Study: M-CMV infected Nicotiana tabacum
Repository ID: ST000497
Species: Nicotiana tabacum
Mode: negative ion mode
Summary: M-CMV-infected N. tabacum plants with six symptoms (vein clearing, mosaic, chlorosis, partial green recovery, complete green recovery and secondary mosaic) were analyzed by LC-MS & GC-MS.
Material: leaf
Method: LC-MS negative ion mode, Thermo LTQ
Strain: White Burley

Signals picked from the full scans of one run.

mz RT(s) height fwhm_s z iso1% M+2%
175.1 97 2.0e3 3 - - -
377.1 97 1.8e3 2 - - -
373.0 97 3.0e3 2 1 27 -
421.1 97 1.9e3 2 1 24 -
335.0 97 1.4e3 2 - - -
217.1 97 1.2e3 4 - - -
329.1 97 1.1e3 4 - - -
208.1 97 7.9e2 5 - - -
82.4 97 5.8e2 10 - - -
380.2 98 1.4e3 1 1 28 -
372.3 98 6.9e2 3 - - -
290.2 98 6.0e2 3 - - -
331.1 98 2.0e3 2 - - -
666.3 98 1.3e3 3 1 38 -
263.1 98 1.1e3 2 - - -
229.0 99 1.7e3 3 - - -
110.1 99 6.7e2 5 - - -
357.1 100 1.7e3 2 - - -
370.1 100 1.4e3 2 - - -
356.2 100 5.1e2 4 - - -
267.1 100 2.1e3 4 - - -
352.2 100 9.9e2 3 - - -
325.2 100 6.9e2 6 - - -
154.1 101 3.5e3 2 - - -
352.9 101 3.4e3 3 1 21 -
267.2 101 1.5e3 5 - - -
176.1 101 8.8e2 6 - - -
268.2 101 8.4e2 3 - - -
266.1 101 7.3e2 4 - - -
415.9 101 7.0e2 2 - - -
391.1 101 7.0e2 2 - - -
430.1 101 3.5e3 2 1 25 -
388.3 101 5.3e2 9 - - -
132.2 102 2.8e3 18 - - -
369.2 102 2.3e3 2 - - -
304.2 102 1.1e3 3 - - -
434.2 102 6.0e2 2 - - -
529.2 102 1.3e3 2 1 26 16
384.2 102 7.9e2 2 - - -
433.2 102 7.8e2 3 - - -
314.0 102 7.4e2 3 - - -
693.4 102 7.3e2 2 - - -
361.2 102 6.6e2 3 - - -
350.4 102 6.0e2 7 - - -
337.2 102 5.4e2 3 - - -
367.1 103 9.9e2 3 - - -
393.1 103 8.4e2 3 - - -
368.2 103 6.0e2 2 - - -
311.1 103 1.4e3 2 - - -
118.1 103 1.2e3 45 - - -
260.9 103 9.0e2 3 - - -
244.4 103 5.9e2 11 - - -
201.1 104 4.2e3 2 1 20 -
351.0 104 2.0e3 3 - - -
666.3 104 2.0e3 3 - - -
447.3 104 9.5e2 2 - - -
295.1 104 7.4e2 5 - - -
448.2 104 5.7e2 4 - - -
246.1 104 5.0e2 12 - - -
358.2 104 1.4e3 2 - - -
217.1 104 1.1e3 5 - - -
301.0 104 8.1e2 7 - - -
230.9 105 3.1e3 2 - - -
429.1 105 8.9e2 4 - - -
236.2 105 1.7e3 5 - - -
372.2 105 1.4e3 3 - - -
385.1 106 4.4e3 3 1 20 -
423.2 106 5.1e2 11 - - -
447.2 106 1.7e3 2 - - -
379.1 106 6.4e2 4 - - -
431.3 107 1.3e3 3 - - -
306.2 107 5.9e2 3 - - -
425.2 107 5.0e2 6 - - -
111.2 107 1.4e3 9 - - -
335.0 107 1.2e3 3 - - -
369.2 107 6.4e2 3 - - -
262.3 108 1.7e3 2 - - -
245.0 108 1.2e3 5 - - -
326.0 108 1.1e3 3 - - -
370.1 108 9.8e2 3 - - -
287.2 108 9.6e2 3 - - -
350.8 108 8.7e2 3 - - -
86.3 108 8.7e2 15 - - -
346.1 108 8.3e2 3 - - -
247.2 108 8.0e2 2 - - -
363.0 108 7.2e2 3 - - -
298.2 108 5.2e2 3 - - -
314.1 108 2.0e3 4 - - -
297.1 108 1.2e3 3 - - -
361.2 108 7.8e2 2 - - -
291.1 108 6.5e2 3 - - -
371.2 108 5.6e2 4 - - -
362.5 108 5.5e2 4 - - -
98.2 109 1.8e3 44 - - -
504.2 109 1.5e3 2 - - -
317.3 109 1.4e3 4 - - -
292.2 109 5.8e2 7 - - -
347.2 110 9.4e2 2 - - -
414.7 110 6.4e2 4 - - -
194.0 110 5.9e2 39 - - -
